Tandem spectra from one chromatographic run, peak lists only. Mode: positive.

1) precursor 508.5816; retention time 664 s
(197.1353 : 3), (233.1199 : 4), (240.2663 : 3), (256.2585 : 4), (270.3265 : 3), (299.9974 : 3), (306.8966 : 5), (320.8860 : 4), (336.2569 : 3), (441.2991 : 4), (448.2242 : 3), (463.3372 : 4), (466.4956 : 3), (506.3344 : 4), (506.4041 : 4), (506.5326 : 5), (506.5707 : 4), (508.5819 : 100)

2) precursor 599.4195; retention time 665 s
(95.0881 : 49), (158.9632 : 72), (181.1243 : 43), (185.0885 : 46), (195.1149 : 48), (226.9495 : 100), (294.9332 : 51), (303.1378 : 46), (313.3335 : 42), (329.2502 : 42), (362.9248 : 49), (431.9087 : 50), (464.9065 : 44), (596.3784 : 76), (596.4351 : 48), (597.3646 : 42), (597.4459 : 53), (597.6379 : 44)

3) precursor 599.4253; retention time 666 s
(95.0939 : 6), (149.0953 : 5), (158.9657 : 10), (197.1017 : 5), (226.9509 : 16), (279.1930 : 5), (283.3227 : 5), (285.2724 : 5), (311.2935 : 8), (330.2657 : 5), (362.9279 : 10), (429.3192 : 5), (553.4189 : 6), (596.3815 : 6), (596.4284 : 10), (597.4067 : 8), (597.4583 : 6), (599.4307 : 100)

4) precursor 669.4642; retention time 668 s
(158.9638 : 17), (224.1289 : 9), (226.9534 : 14), (226.9846 : 9), (258.9056 : 11), (275.1982 : 9), (301.2251 : 9), (307.2325 : 11), (311.2988 : 12), (312.3114 : 10), (362.9323 : 12), (364.2621 : 10), (483.7704 : 9), (498.8982 : 9), (599.4367 : 12), (667.4285 : 12), (667.4911 : 14), (669.4684 : 100)

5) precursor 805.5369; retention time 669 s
(146.1219 : 10), (158.9648 : 10), (226.9520 : 20), (238.1823 : 9), (272.7074 : 9), (286.1437 : 10), (294.9399 : 8), (307.2231 : 12), (327.2381 : 9), (362.9205 : 17), (430.9181 : 17), (497.3595 : 8), (498.9002 : 12), (548.3645 : 8), (553.3720 : 8), (635.4080 : 8), (670.6090 : 8), (805.5418 : 100)

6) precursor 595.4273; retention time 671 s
(145.1003 : 19), (213.1696 : 20), (226.9514 : 45), (231.1122 : 24), (252.8785 : 19), (273.1541 : 23), (275.1614 : 31), (279.1927 : 36), (283.2687 : 25), (303.2379 : 19), (308.2232 : 22), (345.2506 : 21), (362.9282 : 26), (391.1727 : 31), (525.2787 : 44), (593.3806 : 30), (593.4241 : 27), (595.4291 : 100)

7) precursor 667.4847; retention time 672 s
(142.1522 : 21), (158.9677 : 34), (226.9557 : 100), (233.1530 : 21), (273.1410 : 23), (279.1968 : 21), (307.2180 : 35), (320.2298 : 21), (362.9265 : 67), (387.2480 : 22), (391.2114 : 25), (393.2830 : 24), (430.9176 : 61), (430.9614 : 21), (618.7514 : 21), (664.4684 : 35), (665.4634 : 35), (667.4943 : 82)

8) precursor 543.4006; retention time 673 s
(150.0981 : 5), (189.0571 : 4), (217.0460 : 5), (257.0635 : 4), (263.1212 : 6), (265.1385 : 4), (275.1743 : 4), (289.1678 : 9), (336.9309 : 7), (371.1649 : 5), (501.0616 : 5), (501.3592 : 6), (540.2197 : 4), (540.2521 : 4), (540.3655 : 6), (541.2888 : 5), (541.3858 : 6), (543.4023 : 100)

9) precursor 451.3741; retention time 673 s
(123.0818 : 8), (151.0799 : 9), (158.9693 : 9), (199.0650 : 8), (200.2152 : 11), (206.0384 : 9), (216.9170 : 9), (217.1164 : 8), (222.0948 : 8), (224.0806 : 10), (226.9558 : 9), (266.8589 : 8), (281.0923 : 9), (282.3149 : 8), (383.1815 : 10), (385.2421 : 8), (412.2686 : 11), (451.3765 : 100)

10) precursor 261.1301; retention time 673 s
(101.9999 : 9), (148.0835 : 4), (173.1043 : 4), (176.1472 : 6), (178.9854 : 4), (212.9808 : 6), (218.1499 : 4), (256.9870 : 6), (259.1155 : 5), (259.1483 : 9), (259.2022 : 5), (259.2809 : 10), (261.1299 : 100)

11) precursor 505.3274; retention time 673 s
(107.0869 : 43), (157.1053 : 43), (184.8874 : 85), (234.9220 : 47), (263.0694 : 88), (264.0670 : 72), (285.8068 : 43), (299.9923 : 43), (418.3747 : 48), (441.3650 : 43), (441.9380 : 44), (458.3761 : 64), (479.0878 : 46), (502.5031 : 66), (503.3082 : 44), (503.3406 : 100), (503.4073 : 68), (503.5074 : 48)

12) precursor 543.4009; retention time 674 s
(106.9509 : 5), (135.1178 : 6), (159.1121 : 5), (160.0020 : 5), (191.1423 : 5), (199.1658 : 6), (226.9430 : 5), (234.1596 : 5), (259.3017 : 6), (279.1954 : 9), (307.2257 : 5), (313.2234 : 5), (352.1321 : 6), (355.2520 : 5), (453.3273 : 5), (456.3707 : 6), (541.3843 : 12), (543.4021 : 100)

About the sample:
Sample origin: Cyanobacteria
Instrument: maXis
Preparation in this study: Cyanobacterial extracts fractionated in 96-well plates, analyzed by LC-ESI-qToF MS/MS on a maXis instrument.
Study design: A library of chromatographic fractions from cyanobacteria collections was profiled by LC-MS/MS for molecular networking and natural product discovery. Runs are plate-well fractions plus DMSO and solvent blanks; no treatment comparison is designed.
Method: LC-ESI-qToF MS/MS, maXis
Project: Cyanobacteria
